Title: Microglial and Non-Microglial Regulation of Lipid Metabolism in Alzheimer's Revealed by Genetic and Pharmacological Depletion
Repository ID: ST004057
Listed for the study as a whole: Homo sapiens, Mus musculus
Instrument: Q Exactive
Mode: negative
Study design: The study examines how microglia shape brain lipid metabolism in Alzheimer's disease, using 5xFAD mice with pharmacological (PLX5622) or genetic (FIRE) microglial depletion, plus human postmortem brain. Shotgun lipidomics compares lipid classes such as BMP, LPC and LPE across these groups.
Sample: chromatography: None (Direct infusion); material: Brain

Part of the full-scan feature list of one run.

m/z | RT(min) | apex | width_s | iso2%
913.460 | 3.63 | 5.0e3 | 8 | -
833.501 | 3.63 | 5.0e3 | 6 | -
898.485 | 3.63 | 4.8e3 | 8 | -
631.541 | 3.63 | 4.7e3 | 9 | -
848.591 | 3.63 | 4.5e3 | 9 | -
565.239 | 3.63 | 4.4e3 | 6 | -
509.249 | 3.63 | 4.3e3 | 9 | -
809.588 | 3.63 | 4.1e3 | 9 | -
567.254 | 3.63 | 4.0e3 | 16 | -
904.595 | 3.63 | 3.0e3 | 5 | -
722.450 | 3.64 | 9.7e4 | 3 | 30
802.512 | 3.64 | 6.1e4 | 3 | 33
865.650 | 3.64 | 3.6e4 | 8 | -
827.516 | 3.64 | 3.4e4 | 3 | 33
810.521 | 3.64 | 3.0e4 | 8 | -
806.587 | 3.64 | 2.9e4 | 8 | -
857.514 | 3.64 | 2.8e4 | 3 | -
766.513 | 3.64 | 2.6e4 | 3 | -
681.471 | 3.64 | 2.4e4 | 3 | -
806.543 | 3.64 | 2.3e4 | 3 | -
782.486 | 3.64 | 2.0e4 | 2 | -
884.533 | 3.64 | 1.8e4 | 8 | -
836.634 | 3.64 | 1.7e4 | 3 | -
808.500 | 3.64 | 1.2e4 | 3 | -
842.623 | 3.64 | 1.2e4 | 3 | -
825.498 | 3.64 | 1.2e4 | 3 | -
843.547 | 3.64 | 1.1e4 | 3 | -
829.486 | 3.64 | 1.1e4 | 3 | -
544.315 | 3.64 | 1.1e4 | 3 | -
762.518 | 3.64 | 1.0e4 | 3 | -
774.480 | 3.64 | 9.6e3 | 8 | -
843.528 | 3.64 | 9.1e3 | 8 | -
830.543 | 3.64 | 8.6e3 | 3 | -
876.933 | 3.64 | 8.1e3 | 4 | -
820.850 | 3.64 | 7.3e3 | 3 | -
892.926 | 3.64 | 7.3e3 | 5 | -
780.565 | 3.64 | 7.2e3 | 10 | -
538.269 | 3.64 | 7.1e3 | 10 | -
737.533 | 3.64 | 7.1e3 | 3 | -
760.414 | 3.64 | 6.8e3 | 4 | -
